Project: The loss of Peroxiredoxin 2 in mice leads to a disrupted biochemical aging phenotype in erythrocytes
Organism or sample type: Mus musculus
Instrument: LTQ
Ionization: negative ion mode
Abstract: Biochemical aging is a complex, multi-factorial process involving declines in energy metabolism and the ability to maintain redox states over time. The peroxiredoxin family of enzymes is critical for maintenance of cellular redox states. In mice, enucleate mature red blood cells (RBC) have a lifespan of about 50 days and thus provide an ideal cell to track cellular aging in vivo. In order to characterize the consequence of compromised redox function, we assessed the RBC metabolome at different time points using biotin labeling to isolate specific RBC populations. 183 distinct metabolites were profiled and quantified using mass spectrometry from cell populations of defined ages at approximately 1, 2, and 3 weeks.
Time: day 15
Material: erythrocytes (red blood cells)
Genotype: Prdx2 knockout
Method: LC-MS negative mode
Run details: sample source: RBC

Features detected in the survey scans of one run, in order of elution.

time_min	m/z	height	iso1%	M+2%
1.81	541.1	1.1e3	-	-
1.81	518.9	1.0e3	-	-
1.82	418.2	9.9e2	31	-
1.83	259.1	1.0e3	-	-
1.85	387.0	1.8e3	-	-
1.85	341.2	1.7e3	29	23
1.85	193.1	5.5e3	-	-
1.85	275.0	1.1e3	-	-
1.86	192.1	1.0e3	-	-
1.87	570.2	1.2e3	49	-
1.88	267.2	1.2e3	-	-
1.88	260.2	9.3e2	-	-
1.88	239.1	3.4e3	-	-
1.88	316.6	1.8e3	-	-
1.88	357.0	1.1e3	-	-
1.88	339.5	9.9e2	-	-
1.88	287.3	9.9e2	-	-
1.89	218.0	1.2e4	-	-
1.89	233.1	5.0e3	-	-
1.89	367.3	4.9e3	33	12
1.89	217.2	2.9e3	-	-
1.89	232.2	2.5e3	-	-
1.89	188.1	1.9e3	-	-
1.89	208.1	1.5e3	-	-
1.89	359.2	1.4e3	-	-
1.89	578.1	1.2e3	-	-
1.89	302.1	1.1e3	-	-
1.89	276.0	1.0e3	-	-
1.90	170.2	3.6e3	-	-
1.90	344.1	3.0e3	-	-
1.90	562.1	3.0e3	28	-
1.90	120.4	2.7e3	-	-
1.90	210.1	2.3e3	-	-
1.90	268.0	2.1e3	-	-
1.90	272.1	1.8e3	-	-
1.90	383.2	1.4e3	-	-
1.90	715.3	1.2e3	-	-
1.90	366.5	1.0e3	-	-
1.90	645.8	9.9e2	36	-
1.91	450.3	9.9e2	-	-
1.91	128.3	1.4e3	-	-
1.92	228.3	3.0e3	-	-
1.93	435.0	8.2e3	28	15
1.93	377.2	1.3e3	-	-
1.93	252.2	9.3e2	-	-
1.94	261.1	1.2e3	-	-
1.94	518.8	1.1e3	-	-
1.94	306.1	1.1e3	-	-
1.94	223.1	8.1e3	19	-
1.94	295.2	3.4e3	27	-
1.94	443.0	2.8e3	32	23
1.94	330.3	1.5e3	-	-
1.94	392.1	1.2e3	-	-
1.94	441.2	1.0e3	-	-
1.94	300.9	1.0e3	-	-
1.95	221.1	2.3e3	-	-
1.95	328.6	1.8e3	-	-
1.96	222.4	1.2e3	-	-
1.96	328.9	1.1e3	-	-
1.97	429.1	1.3e3	-	-
1.97	266.4	1.1e3	-	-
1.97	334.6	1.0e3	-	-
1.97	236.2	1.0e3	-	-
1.97	328.0	1.0e3	-	-
1.97	331.5	9.6e2	-	-
1.98	178.1	6.4e3	-	-
2.00	228.9	4.7e3	-	-
2.02	298.3	1.0e3	-	-
2.02	226.1	1.0e3	-	-
2.02	350.5	9.2e2	-	-
2.04	316.3	1.1e3	-	-
2.04	443.0	4.4e3	17	-
2.04	285.3	1.1e3	-	-
2.05	429.1	1.3e3	30	-
2.06	156.3	1.6e3	-	-
2.07	311.2	1.0e3	-	-
2.08	427.1	2.1e3	27	-
2.08	334.6	1.0e3	-	-
2.08	312.4	9.4e2	-	-
2.08	138.1	5.1e3	-	-
2.08	244.8	2.3e3	-	-
2.08	314.6	9.5e2	-	-
2.08	373.1	9.3e2	-	-
2.10	328.2	9.5e2	-	-
2.10	327.2	8.9e2	-	-
2.11	242.2	1.4e3	-	-
2.11	221.8	5.6e3	-	-
2.11	246.8	1.7e3	-	-
2.11	287.0	9.6e2	-	-
2.12	316.7	1.9e3	-	-
2.13	485.4	9.1e2	-	-
2.14	120.3	2.6e3	-	-
2.14	670.2	1.0e3	-	-
2.14	270.0	3.6e3	-	-
2.14	647.7	2.7e3	49	-
2.14	628.0	1.5e3	-	-
2.14	338.8	1.0e3	-	-
2.15	269.3	7.7e3	-	-
2.15	292.0	5.6e3	-	-
2.15	939.7	5.2e3	15	-
2.15	834.4	2.6e3	-	-
2.15	252.4	2.5e3	-	-
2.15	623.6	2.5e3	-	-
2.15	246.2	2.3e3	-	-
2.15	455.2	1.8e3	43	-
2.15	476.6	1.7e3	-	-
2.15	221.4	1.7e3	-	-
2.15	260.7	1.3e3	-	-
2.15	452.9	1.2e3	-	-
2.15	265.2	1.1e3	-	-
2.15	446.2	1.1e3	-	-
2.15	306.1	9.4e2	-	-
2.15	380.0	9.4e2	-	-
2.15	324.1	9.2e2	-	-
2.16	253.2	1.0e4	-	-
2.16	439.2	8.8e3	15	-
2.16	939.0	2.9e3	-	-
2.16	938.2	2.5e3	-	-
2.16	244.1	1.7e3	-	-
2.16	224.2	1.4e3	-	-
2.16	301.7	1.4e3	-	-
2.16	311.7	1.2e3	-	-
2.16	240.2	9.4e2	-	-
2.16	477.3	9.0e2	-	-
2.17	339.3	4.8e3	18	-
2.17	144.3	3.7e3	-	-
2.17	646.5	1.3e3	-	-
2.17	204.2	1.2e3	-	-
2.17	299.2	1.0e3	-	-
2.17	438.3	1.6e3	-	-
2.17	268.2	1.4e3	-	-
2.17	670.3	1.0e3	61	-
2.18	329.2	1.2e3	-	-
2.18	293.1	1.1e3	-	-
2.20	245.1	1.3e3	-	-
2.20	262.0	8.9e2	-	-
2.21	291.2	1.4e3	-	-
2.21	264.2	9.8e2	-	-
2.21	282.6	2.2e3	-	-
2.21	266.5	1.3e3	-	-
2.21	226.3	1.1e3	-	-
2.21	301.0	9.3e2	-	-
2.22	381.1	1.8e3	-	-
2.22	328.9	1.2e3	-	-
2.23	417.3	1.0e3	-	-
2.23	313.3	9.3e2	-	-
2.24	192.1	4.2e3	-	-
2.24	250.2	9.2e2	-	-
2.24	216.3	1.1e3	-	-
2.25	784.2	1.3e3	68	-
2.26	191.1	3.4e3	-	-
2.27	312.4	1.3e3	-	-
2.27	286.8	1.0e3	-	-
2.27	236.5	1.1e3	-	-
2.27	280.4	8.9e2	-	-
2.29	418.4	9.3e2	-	-
2.31	419.2	1.2e3	-	-
2.33	333.6	1.7e3	-	-
2.33	246.8	1.6e3	-	-
2.34	228.3	2.4e3	-	-
2.34	391.0	1.9e3	-	-
2.34	312.9	1.2e3	-	-
2.35	120.3	2.6e3	-	-
2.36	383.2	5.5e3	25	-
2.36	250.9	2.1e3	-	-
2.36	272.9	1.3e3	-	-
2.36	328.3	9.7e2	-	-
2.37	252.2	1.0e3	-	-
2.37	296.4	9.3e2	-	-
2.37	476.0	1.3e3	-	-
2.38	267.1	1.3e3	-	-
2.40	316.6	2.0e3	-	-
2.40	301.1	1.0e3	-	-
2.42	144.3	3.7e3	-	-
2.42	573.4	1.3e3	35	-
2.43	329.3	1.2e3	-	-
2.43	282.3	1.2e3	-	-
2.43	679.9	9.9e2	51	-
2.44	476.2	1.1e3	-	-
2.44	350.2	9.9e2	-	-
2.44	238.1	2.9e3	-	-
2.44	206.2	2.0e3	-	-
2.44	210.0	1.4e3	-	-
2.44	500.8	8.9e2	50	-
2.45	156.2	1.4e3	-	-
2.45	223.0	1.3e3	-	-
2.45	395.5	9.8e2	-	-
2.45	329.6	9.2e2	-	-
2.47	250.2	1.8e3	-	-
2.47	266.7	1.6e3	-	-
2.47	242.5	1.5e3	-	-
2.47	312.9	1.3e3	-	-
2.47	372.6	1.1e3	-	-
2.47	270.5	9.3e2	-	-
2.48	244.9	2.5e3	-	-
2.48	282.6	1.7e3	-	-
2.49	364.3	3.5e3	-	-
2.49	211.1	3.1e3	-	-
2.49	333.6	1.8e3	-	-
2.49	237.1	1.4e3	-	-
2.49	236.2	1.1e3	-	-
2.49	287.0	1.1e3	-	-
2.50	126.2	1.1e4	-	-
2.50	272.1	2.1e3	-	-
2.50	246.3	1.7e3	-	-
2.50	286.4	1.1e3	-	-
2.50	332.4	9.6e2	-	-
2.51	828.2	1.6e3	-	-
2.51	458.1	1.1e3	-	-
2.51	344.6	9.4e2	-	-
2.53	373.2	9.8e2	-	-
2.54	427.2	5.0e3	28	-
2.54	148.2	3.6e3	-	-
2.54	228.2	1.9e3	-	-
2.54	617.5	1.2e3	-	-
2.54	272.7	9.9e2	-	-
2.54	264.2	9.8e2	-	-
2.55	216.1	1.2e3	-	-
2.56	144.3	3.9e3	-	-
2.56	303.0	1.3e3	-	-
2.57	250.7	3.3e3	-	-
2.57	267.2	1.7e3	-	-
2.57	218.1	1.1e3	-	-
2.57	301.1	1.3e3	-	-
2.57	299.3	1.1e3	-	-
2.58	258.5	1.1e3	-	-
2.59	221.1	1.2e3	-	-
2.59	204.2	1.1e3	-	-
2.60	356.7	2.1e3	27	-
2.60	311.4	1.2e3	-	-
2.60	462.8	9.6e2	41	-
2.61	295.2	1.0e3	-	-
2.62	170.2	2.5e3	-	-
2.62	240.1	1.1e3	-	-
2.63	160.2	1.8e3	-	-
2.63	574.0	9.8e2	-	-
2.64	389.1	2.9e3	38	-
2.64	156.3	2.0e3	-	-
2.64	266.8	1.5e3	-	-
2.64	268.3	1.1e3	-	-
2.64	314.7	9.7e2	-	-
2.64	313.3	9.4e2	-	-
2.65	194.2	1.9e3	-	-
2.65	272.9	1.4e3	-	-
2.65	302.4	1.1e3	-	-
2.67	228.3	3.0e3	-	-
2.67	225.2	2.5e3	-	-
2.67	226.2	1.1e3	-	-
2.67	286.8	4.4e3	19	-
2.68	471.2	5.2e3	30	10
2.69	434.6	1.0e3	-	-
2.70	250.2	1.5e3	-	-
2.70	272.5	1.1e3	-	-
2.70	237.1	1.9e3	-	-
2.70	266.4	1.3e3	-	-
2.70	417.3	1.3e3	-	-
2.70	245.9	1.2e3	-	-
2.70	437.0	9.9e2	-	-
2.70	363.2	9.6e2	-	-
2.71	187.1	5.5e3	-	-
2.71	341.1	9.4e2	-	-
2.72	144.3	3.7e3	-	-
2.73	367.1	2.0e3	-	-
2.73	461.1	1.1e3	-	-
2.73	259.5	1.0e3	-	-
2.73	456.6	9.4e2	-	-
2.74	280.6	1.2e3	-	-
2.74	456.2	9.0e2	-	-
2.75	238.1	3.1e3	-	-
2.75	203.1	2.7e3	-	-
2.75	364.3	1.3e3	-	-
2.75	329.4	1.1e3	-	-
2.75	362.6	9.0e2	-	-
2.77	460.1	2.8e3	-	-
2.77	350.6	1.7e3	-	-
2.78	178.1	1.2e4	-	-
2.78	177.1	6.4e3	-	-
2.78	120.4	3.1e3	-	-
2.78	156.3	1.7e3	-	-
2.79	440.4	1.3e3	-	-
2.79	462.2	1.0e3	-	-
2.79	300.2	1.0e3	-	-
2.79	314.6	9.7e2	-	-
2.80	228.9	8.2e3	-	-
2.80	250.8	3.3e3	-	-
2.80	191.2	3.1e3	-	-
2.80	114.2	2.6e3	-	-
2.80	418.3	1.7e3	-	-
2.81	334.6	2.0e3	-	-
2.81	216.1	1.2e3	-	-
2.81	363.1	1.1e3	-	-
2.82	515.3	5.3e3	28	9
2.82	250.2	1.5e3	-	-
2.83	413.2	4.3e3	29	-
2.83	412.3	9.7e2	-	-
2.83	435.3	8.9e2	-	-
2.84	144.4	3.1e3	-	-
2.84	290.9	9.5e2	-	-
2.84	268.5	9.1e2	-	-
2.85	356.7	1.4e3	-	-
2.85	373.5	9.2e2	-	-
2.86	328.5	1.8e3	-	-
2.86	372.5	1.2e3	-	-
2.87	574.2	2.0e3	26	-
2.87	477.0	9.1e2	-	-
2.88	270.1	4.0e3	-	-
2.88	285.0	2.7e3	-	-
2.89	243.1	4.4e3	-	-
2.89	641.9	2.6e3	63	-
2.89	468.5	1.4e3	-	-
2.89	475.9	1.1e3	-	-
2.89	321.5	1.0e3	-	-
2.89	419.1	1.1e4	26	-
2.89	281.9	1.0e4	-	-
2.89	421.1	8.8e3	20	22
2.89	236.0	6.9e3	-	-
2.89	262.6	6.6e3	-	-
2.89	223.1	4.4e3	-	-
2.89	203.2	3.0e3	-	-
2.89	440.7	2.9e3	-	-
2.89	821.0	2.8e3	-	-
2.89	311.2	2.4e3	-	-
2.89	820.0	2.3e3	-	-
2.89	329.6	1.8e3	-	-
2.89	265.0	1.4e3	-	-
2.89	992.5	1.3e3	-	-
2.89	301.1	9.7e2	-	-
2.89	389.0	9.4e2	-	-
2.90	215.3	6.2e3	-	-
2.90	284.1	5.4e3	-	-
2.90	257.2	4.2e3	-	-
2.90	320.6	2.2e3	-	-
2.90	216.4	1.9e3	-	-
2.90	287.6	1.6e3	-	-
2.90	310.7	1.3e3	-	-
2.90	314.3	1.2e3	-	-
2.90	224.2	1.2e3	-	-
2.90	218.1	1.2e3	-	-
2.90	495.2	1.0e3	-	-
2.90	823.0	1.0e3	-	-
2.90	424.2	9.2e2	-	-
2.91	819.0	2.1e3	-	-
2.91	192.2	1.6e3	-	-
2.91	296.1	1.5e3	-	-
2.91	315.0	1.3e3	-	-
2.91	309.3	9.9e2	-	-
2.91	862.8	9.7e2	-	-
2.92	641.1	1.7e3	-	-
2.92	238.2	1.0e3	-	-
2.92	640.0	2.1e3	-	-
2.92	385.1	9.1e2	-	-
2.93	178.1	8.6e3	-	-
2.93	504.1	1.2e3	-	-
2.93	140.2	1.2e3	-	-
2.93	411.0	1.2e3	-	-
2.93	502.6	1.1e3	-	-
2.94	413.2	3.5e3	27	19
2.94	367.8	1.0e3	-	-
2.95	559.3	5.1e3	38	-
2.95	241.2	4.3e3	-	-
2.95	365.6	2.4e3	-	-
2.95	387.3	1.2e3	-	-
2.95	110.3	1.0e3	-	-
2.95	240.2	9.3e2	-	-
2.95	120.5	3.5e3	-	-
2.95	381.1	1.4e3	-	-
2.96	297.1	9.6e3	16	-
2.96	373.3	9.9e2	-	-
2.97	328.3	1.3e3	-	-
2.98	501.1	9.1e2	-	-
2.98	424.2	2.2e3	23	-
2.99	189.2	1.0e4	20	-
2.99	242.2	1.7e3	-	-
3.00	313.2	1.2e3	-	-
3.00	272.7	1.1e3	-	-
3.01	228.9	7.8e3	-	-
3.01	220.2	1.2e3	-	-
3.01	366.2	9.4e2	-	-
3.02	442.9	1.1e3	-	-
3.02	420.1	9.0e2	-	-
3.02	301.0	8.9e2	-	-
3.03	268.1	3.2e3	-	-
3.04	258.3	1.1e3	-	-
3.04	460.3	9.3e2	-	-
3.05	250.8	3.8e3	17	-
3.05	334.6	2.4e3	-	-
3.05	378.7	1.5e3	-	-
3.05	272.9	1.4e3	-	-
3.05	476.3	1.2e3	41	-
3.05	341.2	9.0e2	-	-
3.05	603.4	3.8e3	25	-
3.05	266.9	1.8e3	-	-
3.05	286.6	1.2e3	-	-
3.05	556.0	1.1e3	-	-
3.06	340.6	9.8e2	-	-
3.06	440.4	9.8e2	-	-
3.06	418.8	9.4e2	-	-
3.07	156.5	2.3e3	-	-
3.07	328.7	1.8e3	-	-
3.07	392.6	1.1e3	-	-
